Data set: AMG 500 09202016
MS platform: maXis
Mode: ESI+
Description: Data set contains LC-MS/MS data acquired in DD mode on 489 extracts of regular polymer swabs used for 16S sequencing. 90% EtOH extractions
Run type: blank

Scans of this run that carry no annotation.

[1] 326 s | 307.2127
mass	INTENSITY
89.0578	207
107.0701	365
137.0093	163
153.0035	312
155.0191	448
171.0141	999
223.1202	811
226.8971	156
305.3052	205
307.2132	928

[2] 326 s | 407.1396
mass	INTENSITY
166.9460	233
226.9489	889
244.9609	999
246.9382	250
260.9521	397
295.0483	194
313.0601	190
329.0554	343
379.1435	320
407.1351	397

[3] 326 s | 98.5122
mass	INTENSITY
77.9988	31
86.0073	120
87.0042	880
90.9489	45
95.0131	63
96.0096	999
97.0101	87

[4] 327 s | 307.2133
mass	INTENSITY
107.0713	198
121.0140	152
137.0095	272
153.0042	239
155.0202	431
171.0153	999
223.1186	548
239.1143	355
305.3035	124
307.2128	653

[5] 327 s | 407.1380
mass	INTENSITY
208.9409	232
226.9490	541
242.9455	185
244.9605	999
260.9561	248
295.0473	189
313.0592	187
329.0539	308
379.1427	243
407.1395	350

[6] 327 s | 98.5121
mass	INTENSITY
77.9996	40
86.0072	75
87.0040	656
88.0041	22
90.9486	22
95.0117	145
96.0093	999
97.0099	22

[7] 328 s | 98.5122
mass	INTENSITY
86.0051	24
87.0045	692
88.0054	41
95.0125	96
96.0094	999
97.0086	61

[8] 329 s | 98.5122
mass	INTENSITY
86.0063	111
87.0043	699
90.9479	39
95.0112	90
96.0097	999
97.0093	40

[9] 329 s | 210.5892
mass	INTENSITY
90.9472	302
113.9667	299
123.9863	216
131.9722	325
134.9924	255
155.0211	391
166.9493	340
169.0437	452
171.0149	999
178.0457	264

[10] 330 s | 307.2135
mass	INTENSITY
152.9998	303
171.0149	767
180.9997	300
223.1199	414
226.8950	373
239.1167	450
282.8801	314
305.1586	535
305.2979	999
307.2100	773

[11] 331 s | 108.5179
mass	INTENSITY
86.0065	639
87.0036	556
91.9866	96
95.0113	276
96.0096	999
98.0001	131
98.9507	136
99.9483	131
105.0141	156
106.0147	160

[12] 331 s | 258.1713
mass	INTENSITY
133.0499	70
133.9774	30
149.0466	218
150.0444	35
163.0211	41
167.0558	999
168.0566	97
169.0611	29
235.1526	96
258.1749	32

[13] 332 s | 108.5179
mass	INTENSITY
86.0075	292
87.0048	648
88.0053	57
88.9520	57
95.0115	319
96.0091	999
97.0112	172
98.0046	59
104.0160	89
105.0129	84

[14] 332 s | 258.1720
mass	INTENSITY
105.0692	73
118.9689	67
133.0500	131
149.0459	414
150.0440	90
167.0548	999
168.0621	134
170.9863	67
201.0055	68
235.1520	100

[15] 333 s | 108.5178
mass	INTENSITY
80.9391	100
85.9874	90
86.0074	334
87.0038	605
95.0111	498
96.0104	999
96.9731	67
98.9494	171
100.9424	87
105.0165	122

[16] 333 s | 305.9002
mass	INTENSITY
95.0599	44
134.0996	47
171.0178	36
191.1692	32
208.8831	55
215.9108	40
226.8956	117
253.8820	49
258.8954	31
304.3006	999

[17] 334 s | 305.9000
mass	INTENSITY
120.0810	41
134.0968	49
155.0208	28
213.2425	30
215.9052	34
226.8977	48
253.8786	91
281.8839	35
282.8772	33
304.3027	999

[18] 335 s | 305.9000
mass	INTENSITY
119.0719	32
143.0976	23
212.2331	20
213.8859	20
218.1863	28
223.1175	23
226.8956	45
253.8819	33
304.1421	27
304.3004	999

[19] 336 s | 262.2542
mass	INTENSITY
94.0637	38
106.0714	38
116.9635	26
134.0984	24
184.9867	27
191.0363	27
235.0586	104
240.1077	25
242.0063	30
262.2558	999

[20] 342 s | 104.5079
mass	INTENSITY
92.0000	358
92.9957	522
93.9506	507
94.0134	567
101.0027	999
101.9459	164

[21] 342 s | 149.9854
mass	INTENSITY
80.9314	636
87.0432	781
90.9065	871
90.9473	726
104.9488	527
105.9631	745
107.0834	708
131.9482	617
131.9739	599
144.9865	999

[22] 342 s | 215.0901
mass	INTENSITY
109.0582	82
110.9146	82
124.9576	80
141.9625	87
167.9484	163
169.9609	132
172.0997	89
185.9643	91
211.0652	136
215.0890	999

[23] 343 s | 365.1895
mass	INTENSITY
151.0965	201
179.0531	106
299.1282	213
301.1443	176
319.1582	999
320.1757	116
321.1556	110
337.1695	492
339.1698	242
363.3363	122

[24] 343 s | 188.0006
mass	INTENSITY
117.9594	195
118.9683	509
119.9744	999
120.9675	205
121.9669	205
137.9871	261
146.9734	243
163.9666	446
164.9855	500
181.9665	173

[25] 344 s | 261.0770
mass	INTENSITY
91.0553	638
116.9730	331
129.9961	999
192.9820	668
196.9985	343
198.9554	331
227.0238	461
228.9973	969
247.0107	467
254.9633	597

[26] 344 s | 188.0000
mass	INTENSITY
118.9686	521
119.9743	999
120.9615	136
120.9786	215
129.9708	208
163.9658	496
164.9846	388
181.9486	162
181.9791	180
188.0011	261

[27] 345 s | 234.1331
mass	INTENSITY
81.0692	118
85.0994	149
95.0866	122
116.9662	89
131.9749	93
134.9757	236
164.9850	594
186.0042	132
187.8879	80
188.0019	999

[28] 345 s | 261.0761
mass	INTENSITY
88.9689	321
91.0561	999
116.9714	347
129.9947	737
131.9737	328
210.9913	324
230.0430	364
247.0167	269
252.9808	387
254.9608	701

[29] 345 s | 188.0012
mass	INTENSITY
113.9629	116
118.9665	260
119.9750	999
129.9712	80
135.9707	85
145.9543	81
163.9651	178
164.9855	273
181.9760	362
187.9999	153

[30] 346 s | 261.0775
mass	INTENSITY
88.9688	362
91.0578	999
116.9720	406
129.9949	988
210.9901	313
227.0226	324
229.0041	746
235.0632	786
247.0125	399
254.9720	425

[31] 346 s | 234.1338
mass	INTENSITY
81.0692	79
95.0865	98
100.9706	77
113.9653	172
116.9652	189
134.9733	161
149.9850	72
157.9928	71
164.9846	400
188.0014	999

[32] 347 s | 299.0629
mass	INTENSITY
225.0426	132
226.0450	128
227.0325	75
256.2640	143
267.0011	146
268.0032	100
283.0314	241
284.0323	74
285.0368	58
299.0632	999

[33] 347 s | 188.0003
mass	INTENSITY
118.9673	531
119.9756	999
120.9740	114
121.9720	153
122.9385	93
163.9650	422
164.9880	158
177.9790	99
181.9758	262
187.9989	138

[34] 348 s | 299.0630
mass	INTENSITY
209.0112	72
223.0296	70
225.0445	193
256.2611	93
267.0013	159
268.0009	64
281.0463	60
283.0328	185
284.0313	76
299.0621	999

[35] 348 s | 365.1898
mass	INTENSITY
138.9832	101
299.1326	198
301.1470	248
319.1571	999
320.1625	131
337.1678	597
338.1715	179
339.1692	250
340.1853	93
342.1733	245

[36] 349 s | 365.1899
mass	INTENSITY
174.9916	84
189.0051	117
299.1310	181
301.1451	219
319.1570	999
320.1607	139
321.1599	125
337.1674	592
339.1690	188
342.1747	123

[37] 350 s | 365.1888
mass	INTENSITY
151.0957	198
283.0291	242
297.1156	186
299.0627	155
299.1340	193
301.1443	286
319.1565	999
321.1639	155
337.1659	795
339.1650	194

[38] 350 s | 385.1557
mass	INTENSITY
91.0555	212
149.0451	390
167.0562	882
225.0443	235
266.9991	167
283.0319	404
285.0467	198
299.0627	999
300.0612	272
369.1463	126

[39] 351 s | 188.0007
mass	INTENSITY
116.9632	144
118.9675	584
119.9747	869
121.9718	330
134.9611	162
137.9851	186
145.9506	192
163.9636	460
164.9837	999
181.9766	453

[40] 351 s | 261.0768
mass	INTENSITY
88.9680	281
91.0579	999
111.9836	479
116.9720	341
129.9944	927
192.9815	215
197.0047	218
229.0020	490
235.0641	319
254.9629	247

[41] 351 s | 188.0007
mass	INTENSITY
118.9702	192
119.9761	733
129.9733	177
135.9722	153
145.9535	261
146.9653	134
163.9669	298
164.9858	999
181.9774	183
188.0022	195

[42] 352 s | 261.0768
mass	INTENSITY
88.9690	251
91.0575	999
109.9905	203
111.9844	692
116.9700	369
129.9949	706
187.9978	236
229.0023	524
230.0464	247
254.9633	317

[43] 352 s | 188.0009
mass	INTENSITY
118.9667	527
119.9743	999
120.9726	139
134.9724	131
144.9817	110
145.9558	158
163.9648	370
164.9839	619
181.9785	413
188.0005	194

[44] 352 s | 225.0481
mass	INTENSITY
97.9681	207
113.9642	378
115.9798	216
117.9801	428
131.9756	441
141.9574	335
159.9709	999
161.9669	189
177.9795	232
182.9869	196

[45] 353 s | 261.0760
mass	INTENSITY
88.9677	386
91.0574	593
111.9849	558
113.9637	257
129.9960	860
174.0910	553
229.0000	571
230.9989	281
235.0646	999
254.9655	279

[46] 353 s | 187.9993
mass	INTENSITY
118.9681	216
119.9763	999
128.9644	111
134.9671	143
137.9892	138
157.9909	125
163.9645	294
164.9833	205
181.9736	214
188.0008	198

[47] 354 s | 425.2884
mass	INTENSITY
127.1130	25
128.1154	7
189.0158	9
284.0353	6
301.1400	26
387.0380	10
425.2879	999

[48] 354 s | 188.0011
mass	INTENSITY
116.9538	95
118.9666	348
119.9759	999
120.9764	106
121.9690	138
137.9869	114
163.9417	138
163.9651	182
164.9856	175
181.9718	258

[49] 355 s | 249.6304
mass	INTENSITY
99.1178	198
116.9653	230
134.9715	420
139.9891	234
178.9984	571
203.0181	251
205.0149	999
207.0176	280
221.0333	277
223.0293	525

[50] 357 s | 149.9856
mass	INTENSITY
88.0715	549
90.9506	492
105.9619	408
116.9673	690
121.0319	830
121.1054	619
121.9650	999
131.9288	422
132.0991	323
140.9498	408

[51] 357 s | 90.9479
mass	INTENSITY
74.9380	120
87.0034	999
88.0063	800
88.0228	158
88.1038	145
89.0023	158
90.9479	452

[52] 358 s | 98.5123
mass	INTENSITY
77.9992	47
86.0061	108
87.0041	672
90.9466	79
95.0148	59
96.0095	999
97.0103	67

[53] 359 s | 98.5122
mass	INTENSITY
77.9990	65
86.0062	74
87.0043	618
88.0041	42
90.9486	42
95.0111	109
96.0095	999
97.0098	64

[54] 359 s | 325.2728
mass	INTENSITY
89.0600	31
98.0748	33
126.9281	31
207.0420	37
224.9005	33
254.8936	33
280.8857	73
283.0410	39
323.3030	31
325.2731	999

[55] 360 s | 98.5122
mass	INTENSITY
77.9994	37
86.0064	93
87.0044	794
90.9493	60
95.0113	81
96.0096	999
97.0098	113

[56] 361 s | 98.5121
mass	INTENSITY
86.0061	86
87.0041	663
90.9484	26
95.0119	161
96.0091	999
97.0105	56

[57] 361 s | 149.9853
mass	INTENSITY
91.0546	310
93.0270	194
98.9424	325
105.9635	999
106.9416	317
107.0840	302
121.9647	813
126.9734	286
131.9314	279
132.0995	457

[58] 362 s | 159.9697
mass	INTENSITY
90.9470	259
94.9463	214
97.9672	312
113.9654	999
117.9608	384
131.9734	776
135.9783	277
136.9553	259
149.9826	290
159.9667	611

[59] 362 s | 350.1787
mass	INTENSITY
90.9456	83
138.9856	104
141.0006	104
151.0215	283
165.0371	104
309.1587	82
325.1515	92
327.1627	999
328.1674	352
348.3258	84

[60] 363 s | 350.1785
mass	INTENSITY
134.9892	78
138.9832	55
151.0179	108
215.0394	119
217.0466	53
261.1414	65
309.1516	153
309.6658	51
327.1620	999
328.1674	266
